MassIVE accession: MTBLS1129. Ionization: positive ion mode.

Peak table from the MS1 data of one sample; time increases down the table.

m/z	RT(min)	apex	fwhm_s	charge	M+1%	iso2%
149.060	3.62	1.5e4	3	1	11	-
217.104	3.62	7.0e3	2	-	-	-
199.130	3.62	4.9e3	2	-	-	-
295.049	3.62	4.8e3	3	-	-	-
607.298	3.62	3.7e3	3	2	109	-
809.392	3.62	3.7e3	3	3	113	-
687.431	3.62	2.8e3	2	-	-	-
903.890	3.62	2.8e3	2	-	-	-
884.914	3.62	2.6e3	2	2	156	-
656.061	3.63	1.3e4	3	2	44	-
525.050	3.63	8.1e3	3	-	-	-
525.253	3.63	6.8e3	3	-	-	-
525.453	3.63	3.6e3	3	-	-	-
671.834	3.63	3.2e3	3	2	53	-
665.547	3.63	2.8e3	2	-	-	-
655.809	3.64	9.4e3	3	2	110	-
874.076	3.64	5.3e3	3	3	161	-
868.750	3.64	3.5e3	3	3	125	-
652.320	3.64	3.1e3	3	-	-	-
312.153	3.64	2.8e3	3	-	-	-
736.146	3.64	3.1e3	2	2	127	-
736.397	3.65	5.3e3	2	-	-	-
123.040	3.65	1.2e4	312	-	-	-
331.202	3.65	6.9e3	2	1	23	-
234.203	3.65	3.2e3	3	-	-	-
673.578	3.66	3.6e3	3	-	-	-
731.458	3.66	2.9e3	2	2	63	-
673.329	3.66	2.9e3	2	2	100	-
129.979	3.66	3.2e3	45	-	-	-
703.577	3.67	4.9e3	22	1	39	-
239.966	3.67	9.8e3	8	-	-	-
218.151	3.68	4.2e3	29	-	-	-
884.681	3.68	9.2e3	2	-	-	-
884.878	3.68	7.9e3	3	-	-	-
884.477	3.68	6.9e3	2	1	21	-
737.234	3.68	6.8e3	3	3	117	-
696.702	3.68	5.9e3	3	3	123	-
885.081	3.68	5.6e3	2	-	-	-
737.736	3.68	5.6e3	3	-	-	-
885.280	3.68	3.5e3	3	-	-	-
709.353	3.68	3.2e3	3	3	141	-
884.280	3.68	3.0e3	3	-	-	-
737.063	3.68	2.9e3	2	-	-	-
371.264	3.68	2.9e3	24	2	51	-
892.268	3.68	2.8e3	1	-	-	-
532.515	3.68	2.8e3	3	-	-	-
737.400	3.69	8.5e3	3	-	-	-
236.999	3.69	2.6e3	8	-	-	-
255.945	3.69	1.8e4	8	-	-	-
523.002	3.69	3.4e3	2	3	72	-
775.487	3.69	3.1e3	2	2	81	-
256.954	3.71	3.1e3	16	-	-	-
282.907	3.71	3.6e3	19	-	-	-
537.678	3.72	3.2e3	2	3	90	-
552.352	3.73	4.1e3	2	3	68	-
742.866	3.74	2.6e3	3	2	59	-
659.344	3.74	4.9e3	4	2	74	-
567.027	3.75	3.8e3	2	3	93	-
337.228	3.75	5.3e3	3	-	-	-
274.968	3.75	2.6e3	4	-	-	-
326.084	3.76	5.9e3	2	-	-	-
264.121	3.76	5.6e3	3	-	-	-
581.703	3.76	3.3e3	2	3	107	-
282.903	3.77	3.7e3	4	-	-	-
914.095	3.77	9.2e3	3	-	-	-
913.890	3.77	6.7e3	2	1	28	-
761.744	3.77	5.9e3	3	3	137	-
914.692	3.77	3.2e3	3	-	-	-
747.397	3.77	3.0e3	3	-	-	-
913.702	3.77	2.9e3	2	-	-	-
914.297	3.78	7.9e3	3	-	-	-
914.495	3.78	5.6e3	3	-	-	-
761.582	3.78	4.7e3	4	3	181	-
596.380	3.78	3.5e3	2	3	90	-
61.008	3.78	3.5e3	88	-	-	-
766.698	3.79	8.0e3	3	3	119	-
585.014	3.79	3.4e3	3	-	-	-
584.765	3.79	2.7e3	2	2	91	-
385.147	3.79	9.0e3	3	1	18	-
611.052	3.79	3.4e3	2	3	78	-
257.975	3.80	5.7e3	4	-	-	-
732.553	3.80	4.4e3	21	-	-	-
818.730	3.81	2.9e3	2	3	114	-
625.727	3.81	2.8e3	2	3	92	-
640.404	3.82	2.8e3	2	3	83	-
173.929	3.82	2.6e3	93	-	-	-
758.568	3.83	8.4e3	23	-	-	-
204.175	3.83	4.0e3	2	-	-	-
315.177	3.83	3.8e3	3	-	-	-
398.761	3.83	2.9e3	21	2	51	-
124.086	3.84	4.8e3	49	-	-	-
274.965	3.84	2.7e3	4	-	-	-
208.943	3.85	3.1e3	84	-	-	-
754.529	3.86	2.6e3	5	-	-	-
353.233	3.86	9.8e3	3	1	23	-
317.211	3.86	4.1e3	3	-	-	-
265.170	3.87	9.9e3	2	-	-	-
393.224	3.87	6.6e3	3	1	21	-
199.189	3.87	3.6e3	26	-	-	-
409.188	3.87	2.9e3	3	-	-	-
399.770	3.87	2.5e3	20	-	-	-
171.992	3.88	3.5e3	113	-	-	-
257.979	3.88	5.7e3	4	-	-	-
784.583	3.88	4.8e3	19	1	52	-
734.561	3.89	2.9e3	5	-	-	-
759.573	3.89	4.3e3	18	-	-	-
780.550	3.89	3.6e3	14	-	-	-
272.936	3.90	8.0e3	3	-	-	-
987.125	3.90	2.7e3	3	-	-	-
986.720	3.90	3.3e3	3	-	-	-
786.596	3.91	7.2e3	7	-	-	-
943.507	3.91	5.2e3	3	-	-	-
786.424	3.91	5.0e3	3	-	-	-
806.576	3.91	4.5e3	6	-	-	-
822.768	3.91	3.3e3	3	-	-	-
401.154	3.91	8.8e3	2	-	-	-
943.707	3.91	5.3e3	3	-	-	-
943.901	3.91	3.3e3	3	-	-	-
786.758	3.91	2.9e3	4	-	-	-
573.114	3.91	2.7e3	2	-	-	-
572.864	3.91	2.5e3	2	2	81	-
986.522	3.91	2.5e3	3	-	-	-
298.044	3.92	2.7e3	17	-	-	-
583.872	3.93	2.6e3	2	-	-	-
760.583	3.93	8.4e3	19	1	40	-
782.568	3.93	4.5e3	15	-	-	-
802.162	3.93	2.5e3	3	-	-	-
772.830	3.94	3.3e3	2	-	-	-
594.877	3.94	2.7e3	2	-	-	-
595.127	3.94	3.9e3	2	-	-	-
606.137	3.95	4.2e3	2	-	-	-
841.630	3.95	2.7e3	3	-	-	-
806.565	3.95	2.9e3	6	-	-	-
415.169	3.96	7.2e3	2	1	30	-
616.890	3.96	4.0e3	2	2	87	-
618.381	3.96	3.0e3	1	-	-	-
732.562	3.96	2.7e3	2	-	-	-
617.143	3.96	5.0e3	2	-	-	-
810.600	3.96	3.9e3	10	-	-	-
288.218	3.96	3.0e3	2	-	-	-
761.920	3.96	2.6e3	3	-	-	-
628.147	3.97	5.3e3	2	2	44	-
627.897	3.97	4.4e3	2	2	85	-
629.389	3.97	3.7e3	2	-	-	-
759.569	3.97	3.2e3	6	-	-	-
831.192	3.97	2.7e3	2	3	112	-
95.023	3.97	4.5e3	2	-	-	-
847.851	3.97	3.2e3	1	-	-	-
639.154	3.98	6.4e3	2	2	39	-
638.904	3.98	4.9e3	2	2	101	-
640.394	3.98	4.1e3	2	-	-	-
785.591	3.98	3.5e3	5	-	-	-
640.144	3.98	3.3e3	2	2	76	-
650.161	3.98	8.5e3	3	2	43	-
860.868	3.98	3.8e3	3	-	-	-
846.192	3.98	3.8e3	2	-	-	-
721.338	3.98	3.7e3	3	-	-	-
946.439	3.98	3.0e3	4	-	-	-
861.207	3.98	2.9e3	2	-	-	-
783.570	3.98	2.5e3	4	-	-	-
649.911	3.99	5.7e3	3	2	100	-
757.309	3.99	4.1e3	2	-	-	-
651.401	3.99	4.1e3	2	2	42	-
651.147	3.99	3.5e3	2	-	-	-
523.738	3.99	2.8e3	2	-	-	-
524.726	3.99	2.8e3	2	-	-	-
661.168	3.99	1.0e4	3	2	46	-
662.409	3.99	5.4e3	2	-	-	-
532.542	3.99	4.1e3	2	-	-	-
533.329	3.99	3.8e3	2	-	-	-
875.211	3.99	3.7e3	2	3	133	-
890.706	3.99	3.5e3	3	-	-	-
532.742	3.99	3.0e3	2	-	-	-
532.340	3.99	3.0e3	2	-	-	-
533.733	3.99	2.7e3	2	-	-	-
656.912	3.99	2.7e3	2	-	-	-
660.916	4.00	7.1e3	3	2	102	-
662.159	4.00	5.0e3	3	2	83	-
757.208	4.00	4.9e3	3	-	-	-
533.534	4.00	4.0e3	2	-	-	-
956.499	4.00	3.1e3	1	-	-	-
788.618	4.00	3.0e3	9	-	-	-
663.650	4.00	2.5e3	1	-	-	-
876.861	4.00	2.5e3	2	3	99	-
672.175	4.00	1.1e4	2	2	42	-
671.924	4.00	8.9e3	2	2	94	-
673.415	4.00	6.8e3	2	-	-	-
541.346	4.00	6.6e3	2	-	-	-
890.885	4.00	5.2e3	4	-	-	-
542.338	4.00	5.1e3	2	-	-	-
889.890	4.00	5.0e3	2	-	-	-
541.145	4.00	4.8e3	2	-	-	-
673.162	4.00	4.8e3	3	2	111	-
541.548	4.00	4.7e3	2	-	-	-
542.137	4.00	4.3e3	2	-	-	-
542.540	4.00	4.2e3	2	-	-	-
667.918	4.00	2.9e3	2	-	-	-
956.351	4.00	2.7e3	3	-	-	-
537.945	4.00	2.5e3	1	-	-	-
683.180	4.01	1.3e4	2	-	-	-
682.932	4.01	1.1e4	2	2	92	-
550.153	4.01	9.3e3	2	-	-	-
551.142	4.01	8.1e3	2	-	-	-
684.419	4.01	7.2e3	2	2	41	-
684.171	4.01	6.8e3	2	2	80	-
549.953	4.01	6.5e3	2	-	-	-
550.942	4.01	6.4e3	2	-	-	-
550.353	4.01	6.4e3	2	-	-	-
551.343	4.01	6.3e3	2	-	-	-
904.563	4.01	5.8e3	2	3	130	-
683.682	4.01	5.0e3	2	-	-	-
550.553	4.01	3.5e3	2	-	-	-
906.541	4.01	3.4e3	3	3	87	-
546.746	4.01	3.4e3	2	-	-	-
552.137	4.01	3.1e3	2	-	-	-
678.926	4.01	2.8e3	3	-	-	-
546.949	4.01	2.6e3	2	-	-	-
551.542	4.01	2.6e3	2	-	-	-
318.879	4.01	9.4e3	1	-	-	-
101.950	4.01	5.1e3	6	-	-	-
694.187	4.02	1.7e4	2	-	-	-
558.957	4.02	1.3e4	2	-	-	-
559.948	4.02	1.1e4	2	-	-	-
695.427	4.02	9.2e3	2	2	44	-
558.757	4.02	8.9e3	2	-	-	-
559.157	4.02	8.9e3	2	-	-	-
559.747	4.02	8.6e3	2	-	-	-
695.179	4.02	7.8e3	2	2	88	-
560.149	4.02	7.6e3	2	-	-	-
919.238	4.02	6.9e3	3	3	137	-
694.690	4.02	6.6e3	2	-	-	-
559.357	4.02	5.1e3	2	-	-	-
555.553	4.02	4.2e3	2	-	-	-
560.348	4.02	4.1e3	2	-	-	-
560.743	4.02	4.0e3	2	-	-	-
920.886	4.02	3.7e3	2	3	116	-
689.932	4.02	3.4e3	2	-	-	-
555.754	4.02	3.3e3	2	-	-	-
555.351	4.02	3.0e3	2	-	-	-
685.666	4.02	2.8e3	2	-	-	-
567.761	4.03	1.8e4	2	-	-	-
568.755	4.03	1.5e4	2	-	-	-
567.964	4.03	1.3e4	2	-	-	-
704.942	4.03	1.3e4	2	2	131	-
567.563	4.03	1.2e4	2	-	-	-
693.938	4.03	1.2e4	3	2	103	-
706.432	4.03	1.2e4	2	2	45	-
568.552	4.03	1.1e4	2	1	47	-
568.953	4.03	1.1e4	2	-	-	-
705.698	4.03	8.7e3	2	-	-	-
933.912	4.03	8.4e3	2	3	143	-
706.184	4.03	8.3e3	3	2	112	-
568.163	4.03	7.8e3	2	-	-	-
569.748	4.03	6.5e3	3	-	-	-
935.898	4.03	5.8e3	2	-	-	-
564.356	4.03	5.3e3	3	-	-	-
569.948	4.03	4.4e3	1	-	-	-
700.934	4.03	3.8e3	3	-	-	-
564.156	4.03	3.7e3	2	-	-	-
936.561	4.03	2.8e3	4	-	-	-
556.541	4.03	2.5e3	2	-	-	-
577.760	4.03	1.3e4	2	-	-	-
717.438	4.03	1.3e4	2	1	25	-
948.590	4.03	1.0e4	2	3	138	-
576.971	4.03	9.2e3	2	-	-	-
573.163	4.03	7.5e3	2	-	-	-
577.960	4.03	6.3e3	2	-	-	-
572.959	4.03	4.8e3	2	-	-	-
936.230	4.03	4.3e3	2	-	-	-
574.154	4.03	4.3e3	2	-	-	-
711.942	4.03	4.2e3	2	-	-	-
707.677	4.03	4.0e3	2	-	-	-
696.677	4.03	3.5e3	2	-	-	-
565.348	4.03	3.5e3	2	-	-	-
573.953	4.03	3.2e3	1	-	-	-
707.930	4.03	3.2e3	2	-	-	-
761.600	4.03	2.6e3	3	-	-	-
577.561	4.04	1.8e4	2	-	-	-
576.366	4.04	1.5e4	2	-	-	-
715.949	4.04	1.4e4	2	2	123	-
577.358	4.04	1.4e4	2	-	-	-
717.190	4.04	9.8e3	2	2	103	-
716.703	4.04	9.5e3	2	-	-	-
582.167	4.04	8.0e3	2	-	-	-
950.573	4.04	6.6e3	2	-	-	-
578.354	4.04	6.3e3	2	-	-	-
578.755	4.04	5.9e3	2	-	-	-
950.902	4.04	5.1e3	2	-	-	-
717.940	4.04	5.1e3	2	2	65	-
577.165	4.04	3.8e3	2	-	-	-
951.240	4.04	3.3e3	2	-	-	-
712.193	4.04	3.1e3	2	-	-	-
589.953	4.04	2.5e3	1	-	-	-
586.162	4.04	1.6e4	2	1	45	-
726.956	4.04	1.6e4	2	2	124	-
586.565	4.04	1.6e4	2	-	-	-
728.448	4.04	1.4e4	2	2	53	-
585.776	4.04	1.1e4	2	-	-	-
728.196	4.04	1.1e4	2	2	106	-
963.263	4.04	1.0e4	2	3	165	-
587.360	4.04	9.8e3	2	-	-	-
581.967	4.04	9.1e3	2	-	-	-
586.765	4.04	7.8e3	2	-	-	-
587.559	4.04	7.3e3	2	-	-	-
581.766	4.04	6.1e3	2	-	-	-
573.361	4.04	5.2e3	2	-	-	-
722.951	4.04	5.1e3	4	2	59	-
729.692	4.04	4.8e3	2	-	-	-
582.958	4.04	4.6e3	2	1	50	-
582.371	4.04	3.6e3	2	-	-	-
582.758	4.04	3.6e3	2	-	-	-
587.761	4.04	3.2e3	2	-	-	-
598.562	4.04	2.9e3	2	-	-	-
598.760	4.04	2.8e3	1	-	-	-
722.700	4.04	2.7e3	2	2	108	-
787.599	4.04	2.5e3	3	-	-	-
737.963	4.05	1.7e4	2	2	123	-
594.579	4.05	1.4e4	3	-	-	-
977.940	4.05	1.1e4	2	3	172	-
595.570	4.05	9.9e3	2	-	-	-
739.954	4.05	6.6e3	2	-	-	-
594.778	4.05	6.5e3	3	-	-	-
964.916	4.05	5.5e3	2	3	158	-
585.971	4.05	4.7e3	2	-	-	-
733.956	4.05	4.6e3	2	-	-	-
591.964	4.05	4.2e3	2	-	-	-
595.771	4.05	4.0e3	1	-	-	-
591.565	4.05	3.8e3	2	-	-	-
607.764	4.05	2.6e3	1	-	-	-
739.453	4.05	1.5e4	2	-	-	-
750.211	4.05	1.3e4	2	2	112	-
739.203	4.05	1.1e4	2	2	107	-
590.773	4.05	9.5e3	2	-	-	-
596.366	4.05	8.8e3	3	-	-	-
605.168	4.05	8.2e3	3	-	-	-
595.962	4.05	7.7e3	2	-	-	-
590.974	4.05	7.6e3	2	-	-	-
979.593	4.05	7.6e3	2	3	113	-
600.568	4.05	6.5e3	2	-	-	-
590.569	4.05	6.0e3	2	-	-	-
591.764	4.05	5.7e3	2	-	-	-
740.699	4.05	5.5e3	2	-	-	-
604.575	4.05	4.8e3	2	-	-	-
591.174	4.05	4.5e3	2	-	-	-
616.371	4.05	3.9e3	2	-	-	-
740.445	4.05	3.7e3	2	-	-	-
744.706	4.05	3.6e3	2	2	102	-
607.367	4.05	3.3e3	2	-	-	-
733.702	4.05	3.1e3	2	2	107	-
748.969	4.06	1.8e4	2	2	144	-
750.460	4.06	1.7e4	2	2	47	-
604.971	4.06	1.5e4	2	-	-	-
992.612	4.06	1.4e4	2	3	179	-
604.376	4.06	1.2e4	3	-	-	-
604.771	4.06	1.1e4	2	-	-	-
599.577	4.06	1.1e4	2	-	-	-
599.779	4.06	9.0e3	2	-	-	-
994.272	4.06	7.7e3	3	3	138	-
603.584	4.06	7.6e3	2	-	-	-
599.376	4.06	6.8e3	2	-	-	-
613.378	4.06	5.2e3	2	-	-	-
599.980	4.06	4.9e3	2	-	-	-
744.962	4.06	4.4e3	2	2	74	-
600.767	4.06	4.2e3	2	-	-	-
506.316	4.06	2.9e3	1	-	-	-
613.181	4.06	1.4e4	2	-	-	-
608.382	4.06	1.3e4	3	-	-	-
761.219	4.06	1.2e4	3	2	127	-
613.974	4.06	1.2e4	2	-	-	-
612.388	4.06	8.7e3	2	-	-	-
608.183	4.06	8.4e3	2	-	-	-
761.969	4.06	8.1e3	3	2	62	-
609.376	4.06	6.5e3	2	-	-	-
608.786	4.06	5.9e3	2	-	-	-
762.703	4.06	5.4e3	2	-	-	-
513.655	4.06	5.0e3	2	-	-	-
609.577	4.06	5.0e3	2	-	-	-
751.953	4.06	4.7e3	1	-	-	-
609.173	4.06	4.5e3	1	-	-	-
767.227	4.06	4.2e3	1	-	-	-
605.368	4.06	4.2e3	2	-	-	-
755.969	4.06	4.0e3	2	-	-	-
514.650	4.06	3.2e3	2	-	-	-
512.998	4.06	2.6e3	1	-	-	-
621.985	4.07	1.6e4	3	1	39	-
613.773	4.07	1.6e4	3	-	-	-
617.186	4.07	1.2e4	2	-	-	-
608.581	4.07	9.9e3	3	-	-	-
772.974	4.07	8.7e3	2	-	-	-
616.983	4.07	8.3e3	2	-	-	-
617.589	4.07	7.7e3	2	-	-	-
618.179	4.07	7.2e3	2	-	-	-
622.185	4.07	6.7e3	2	-	-	-
518.154	4.07	5.4e3	2	-	-	-
614.174	4.07	4.9e3	2	-	-	-
766.975	4.07	4.8e3	2	2	77	-
633.984	4.07	4.5e3	2	-	-	-
624.980	4.07	4.1e3	2	-	-	-
513.486	4.07	3.9e3	2	3	108	-
510.646	4.07	2.6e3	1	-	-	-
